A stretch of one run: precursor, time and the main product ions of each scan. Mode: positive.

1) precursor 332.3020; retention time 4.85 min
180.0887(999) 181.0906(77) 196.0324(82) 198.0775(44) 214.0294(213) 233.0543(38) 296.0901(747) 297.0832(127) 314.0812(287) 315.0379(44)

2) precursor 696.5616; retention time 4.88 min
365.1671(51) 632.0078(94) 634.0708(78) 647.7935(33) 660.0074(33) 677.8052(161) 679.0483(134) 679.3044(163) 679.7734(999) 686.2908(42)

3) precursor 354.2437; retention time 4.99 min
207.9026(669) 290.8909(310) 292.0618(999) 296.0889(415) 305.0712(544) 307.0983(449) 308.0117(259) 335.0086(360) 336.0669(534) 336.9667(377)

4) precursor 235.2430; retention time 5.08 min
130.9765(156) 162.9742(301) 164.9809(208) 188.9642(129) 191.0980(878) 193.0189(652) 203.0530(136) 207.0572(999) 217.0641(371) 220.0087(894)

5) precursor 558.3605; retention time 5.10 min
470.0428(999) 471.0536(396) 472.0199(78) 482.0735(76) 495.9985(91) 514.0317(398) 515.0297(317) 516.0479(77) 540.0443(166) 541.0977(98)

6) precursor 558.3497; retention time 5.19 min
470.0828(999) 471.0603(384) 472.0325(81) 482.0157(84) 496.0615(89) 514.0648(358) 515.0735(250) 516.0759(70) 540.0128(141) 540.9991(70)

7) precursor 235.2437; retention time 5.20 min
159.0235(184) 163.1632(165) 165.0545(218) 189.0654(475) 191.0995(826) 192.1024(149) 193.0626(510) 207.0765(999) 217.0630(376) 220.0238(750)

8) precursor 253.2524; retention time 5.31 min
209.0693(430) 210.0892(57) 235.0751(999) 236.0913(142)

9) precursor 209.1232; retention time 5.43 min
139.0734(93) 149.0655(75) 163.0065(69) 165.0834(128) 167.0309(120) 180.0554(63) 191.1046(999) 192.1132(103) 197.7721(35)

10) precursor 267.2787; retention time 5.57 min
223.1216(195) 224.1347(31) 249.0723(999) 250.0788(146)

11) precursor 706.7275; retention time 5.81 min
367.3110(40) 380.3465(136) 381.2654(75) 398.3419(678) 399.3644(360) 560.3486(999) 561.3610(573) 562.3811(164) 666.8152(51) 697.9905(50)

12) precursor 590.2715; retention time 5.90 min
466.0587(81) 510.0320(434) 510.9879(108) 512.0070(49) 528.0624(458) 529.0630(185) 553.9835(385) 555.0008(127) 572.0190(999) 572.9984(350)

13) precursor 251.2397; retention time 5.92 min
207.0790(310) 221.0385(730) 222.0490(133) 233.0429(999) 234.0211(116) 234.9944(31)

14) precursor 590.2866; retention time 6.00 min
466.0562(67) 510.0672(376) 511.0415(154) 528.0352(455) 529.0200(171) 553.9984(269) 555.0222(111) 571.9694(999) 572.9560(264) 573.9994(79)

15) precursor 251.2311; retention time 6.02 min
207.1110(223) 221.0802(767) 222.0389(96) 233.0600(999) 234.0384(129)

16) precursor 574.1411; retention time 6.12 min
493.0683(76) 510.0867(56) 511.0421(64) 512.0602(494) 513.0792(145) 554.0254(253) 555.0468(341) 556.0066(999) 557.0300(325) 558.0157(64)

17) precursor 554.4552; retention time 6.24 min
469.0321(189) 493.9867(200) 502.9517(320) 512.0790(397) 520.9265(999) 521.9528(356) 535.9783(410) 536.9785(720) 537.9937(518) 539.0044(530)

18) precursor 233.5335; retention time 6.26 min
147.0042(162) 161.0774(165) 176.0404(392) 177.0373(896) 189.0340(238) 190.0983(247) 191.0509(379) 205.0789(725) 215.0768(193) 218.0070(999)

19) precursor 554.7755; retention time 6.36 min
442.1379(379) 444.0972(632) 494.0976(272) 495.0490(321) 511.0223(283) 512.0404(267) 513.0317(999) 537.1051(411) 538.0568(714) 539.0679(499)

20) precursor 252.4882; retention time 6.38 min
173.1139(107) 191.1002(999) 192.0857(91) 205.0564(123) 207.0937(152) 217.0499(932) 218.0668(80) 223.0855(88) 233.0423(374) 235.0538(430)

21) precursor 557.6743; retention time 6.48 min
470.0444(325) 481.0217(282) 494.0672(314) 496.0620(370) 512.0401(430) 513.0206(856) 514.0298(593) 538.0178(660) 540.0189(999) 541.0298(336)

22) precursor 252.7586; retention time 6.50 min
173.0774(86) 191.0803(950) 205.0393(91) 207.0713(220) 209.0840(245) 215.0062(80) 217.0779(948) 223.0919(205) 233.0620(557) 235.0702(999)

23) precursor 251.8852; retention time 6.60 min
177.0908(63) 191.0767(65) 205.0577(335) 206.0766(43) 209.1008(46) 217.0830(75) 233.0455(999) 234.0392(204) 235.0562(197)

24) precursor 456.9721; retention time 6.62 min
229.1319(330) 279.1107(282) 339.1438(393) 403.2248(266) 419.1978(975) 421.1980(601) 437.2107(954) 438.2312(450) 439.2163(999) 440.2055(299)

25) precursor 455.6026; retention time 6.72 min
263.0888(204) 311.1260(161) 401.2789(210) 403.2600(178) 419.1887(457) 421.1689(170) 436.1808(238) 437.2256(999) 438.2077(319) 439.2076(520)

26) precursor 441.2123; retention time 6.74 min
311.0922(113) 325.2067(99) 393.1956(93) 403.2182(110) 405.2260(225) 411.2579(105) 421.2105(407) 422.1426(160) 423.2108(999) 424.2147(284)

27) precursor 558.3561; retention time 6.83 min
470.1455(539) 471.1486(219) 496.1457(419) 497.1945(118) 514.1182(204) 515.0295(999) 515.7213(101) 516.0574(290) 517.0190(167) 541.0913(177)

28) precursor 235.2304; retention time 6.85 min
159.0981(142) 163.1419(149) 165.0621(272) 176.1118(119) 189.0817(323) 191.0789(999) 193.0590(407) 207.0779(985) 217.0573(433) 220.0444(675)

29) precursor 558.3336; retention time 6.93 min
470.0606(855) 471.0816(406) 496.0287(616) 497.0312(233) 514.0521(459) 515.0284(999) 516.0667(356) 522.8328(208) 540.0479(182) 540.9808(263)

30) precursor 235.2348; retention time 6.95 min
159.0930(92) 163.0333(110) 165.0547(376) 189.1268(503) 191.0957(782) 193.0079(282) 207.0720(999) 208.0534(93) 217.0863(429) 220.0037(609)

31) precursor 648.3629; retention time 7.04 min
333.9779(64) 334.9734(225) 361.9871(119) 362.9790(82) 364.9014(157) 391.9595(999) 392.9210(329) 393.9347(55) 488.9955(65) 519.9857(71)

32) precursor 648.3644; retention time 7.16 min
333.9719(97) 334.9988(177) 361.9186(66) 362.9377(77) 364.9836(176) 389.9544(83) 391.9453(999) 392.9662(282) 519.8857(65) 521.0803(61)

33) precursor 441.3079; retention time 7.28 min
209.1608(176) 229.1951(185) 245.1367(184) 267.1459(398) 283.1554(118) 285.1592(240) 405.2534(319) 421.2310(129) 423.2453(999) 424.2439(286)

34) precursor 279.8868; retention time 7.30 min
148.1597(89) 153.0237(119) 180.0506(999) 181.1017(190) 182.0703(174) 216.1231(76) 218.9814(95) 260.0889(96) 261.1620(300) 263.1799(78)

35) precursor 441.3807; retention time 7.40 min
265.1414(130) 267.1112(173) 387.2465(410) 393.2341(164) 405.2330(468) 406.1975(144) 421.2354(241) 422.2328(195) 423.2321(999) 424.2529(243)

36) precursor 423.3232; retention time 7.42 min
263.1237(114) 281.1240(114) 283.1445(137) 311.1518(109) 323.1604(155) 335.1889(145) 387.2263(178) 403.1950(200) 405.2141(999) 406.1914(190)

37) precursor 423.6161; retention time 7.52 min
241.1641(94) 281.1389(106) 283.0988(121) 335.1871(122) 353.1848(136) 387.2496(120) 404.2101(258) 405.2559(999) 406.2428(293) 407.1804(127)

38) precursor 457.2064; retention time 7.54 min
329.2081(95) 347.1703(124) 403.2792(145) 419.2459(142) 421.2529(481) 422.2439(253) 437.1509(484) 438.1805(285) 439.2143(999) 440.2330(332)

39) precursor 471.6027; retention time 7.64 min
215.1098(103) 355.1389(114) 401.1736(109) 425.1638(129) 435.1834(386) 436.1826(153) 437.2137(144) 453.2104(999) 454.1819(411) 455.2614(280)

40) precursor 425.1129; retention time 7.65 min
265.0760(169) 295.1921(162) 313.2051(174) 327.1742(231) 353.1596(293) 389.2017(232) 395.2163(204) 405.2536(955) 406.1793(326) 407.2642(999)

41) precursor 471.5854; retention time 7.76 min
229.1319(186) 347.1521(238) 407.1955(212) 425.2414(380) 435.1908(331) 437.2316(351) 452.2376(205) 453.2107(999) 454.2181(326) 455.2015(851)

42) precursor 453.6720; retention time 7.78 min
279.1191(198) 389.2502(226) 391.2112(181) 407.2213(324) 417.2498(287) 419.2086(291) 434.1946(193) 435.1990(999) 436.2175(343) 437.2162(964)

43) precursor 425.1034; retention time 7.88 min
177.1439(140) 211.1098(140) 229.0836(334) 283.1691(155) 301.1699(122) 337.1946(142) 353.1897(128) 405.2061(358) 407.2736(999) 408.2339(218)

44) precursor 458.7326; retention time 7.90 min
315.1148(153) 353.1625(76) 405.2268(137) 421.2330(169) 423.2751(278) 424.2619(72) 439.2447(450) 440.2401(164) 441.2217(999) 442.2210(115)

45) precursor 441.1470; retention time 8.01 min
281.1448(234) 387.1937(370) 392.0685(244) 403.1944(175) 405.2328(999) 406.2328(188) 421.2306(555) 422.2168(300) 423.2191(984) 424.2381(243)

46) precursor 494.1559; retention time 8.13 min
415.1062(105) 437.1576(120) 457.2232(159) 459.2133(134) 467.2047(108) 474.2726(296) 475.2289(288) 476.2292(216) 477.2117(440) 478.2969(999)

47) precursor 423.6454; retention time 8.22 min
227.1647(300) 265.1563(200) 281.0786(154) 283.1268(217) 353.2095(155) 387.1913(206) 389.2230(146) 405.2176(999) 406.1988(346) 407.2791(619)

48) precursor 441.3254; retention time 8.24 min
227.0947(222) 283.1556(270) 371.2084(117) 381.3076(105) 393.2148(194) 405.2245(335) 421.1881(166) 422.2204(108) 423.2256(999) 424.2502(218)

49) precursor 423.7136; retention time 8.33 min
227.0838(98) 265.1074(105) 283.1956(80) 325.1754(81) 335.1595(100) 353.1551(250) 387.1934(130) 405.2369(999) 406.2446(266) 407.2745(151)

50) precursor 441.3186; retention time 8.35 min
283.1503(151) 353.1818(118) 393.2811(257) 403.1875(170) 405.2071(317) 411.2816(128) 421.2344(462) 422.2329(291) 423.2280(999) 424.2620(365)

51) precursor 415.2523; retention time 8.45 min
119.1308(999) 120.1240(77) 127.0447(72) 133.0872(175) 247.0441(63) 259.0217(60) 277.0327(133) 279.0657(84) 295.0414(385) 397.1430(183)

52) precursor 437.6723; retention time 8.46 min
243.0694(61) 303.0702(999) 304.0189(140) 377.1950(55) 391.2454(59) 407.1214(112) 409.2051(51) 419.2092(141) 420.0956(55) 421.2178(83)

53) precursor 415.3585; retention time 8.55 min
119.1103(999) 120.1019(134) 126.9877(87) 133.0902(156) 247.0663(68) 277.0531(94) 279.0513(81) 295.0279(367) 296.0167(47) 397.2181(131)

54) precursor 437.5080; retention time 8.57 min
281.1223(140) 303.0793(999) 304.0509(195) 365.1579(126) 391.1465(290) 393.2402(130) 407.1523(123) 418.1503(140) 419.1175(189) 421.2276(335)

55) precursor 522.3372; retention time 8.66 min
463.0433(66) 479.0444(58) 479.9907(32) 507.0364(999) 507.9978(427) 508.9912(101)

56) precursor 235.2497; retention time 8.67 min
131.0924(88) 159.0759(139) 163.0720(182) 165.0698(74) 173.1153(195) 176.0931(118) 189.0768(698) 191.0684(560) 193.0730(223) 217.0639(999)

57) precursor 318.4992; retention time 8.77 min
252.2816(32) 264.2586(34) 270.3132(33) 282.2646(573) 283.2590(104) 300.2667(999) 301.3024(258)

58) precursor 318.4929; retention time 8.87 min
264.3309(39) 265.2227(63) 270.2577(51) 282.2588(537) 283.2616(107) 300.2547(999) 301.2639(239)

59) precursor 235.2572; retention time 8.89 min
149.0197(145) 159.0518(128) 163.0511(154) 173.1402(261) 189.0625(764) 191.0967(759) 192.0922(121) 193.0636(516) 217.0725(999) 218.1153(120)

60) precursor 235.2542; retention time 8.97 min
131.1009(174) 135.1276(135) 159.0705(350) 163.1636(177) 173.1012(277) 189.0516(881) 191.0667(686) 192.0554(294) 193.0663(392) 217.0526(999)

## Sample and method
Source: Fungi
MS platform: amaZon X
Preparation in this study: Crude extracts of fungal strains in pure culture analysed by UPLC-ESI-MS/MS on an amaZon X ion trap.
Material: crude extract of pure fungal culture
Setting: root endosphere isolate
Method: UPLC-ESI-MS/MS, amaZon X
Dataset: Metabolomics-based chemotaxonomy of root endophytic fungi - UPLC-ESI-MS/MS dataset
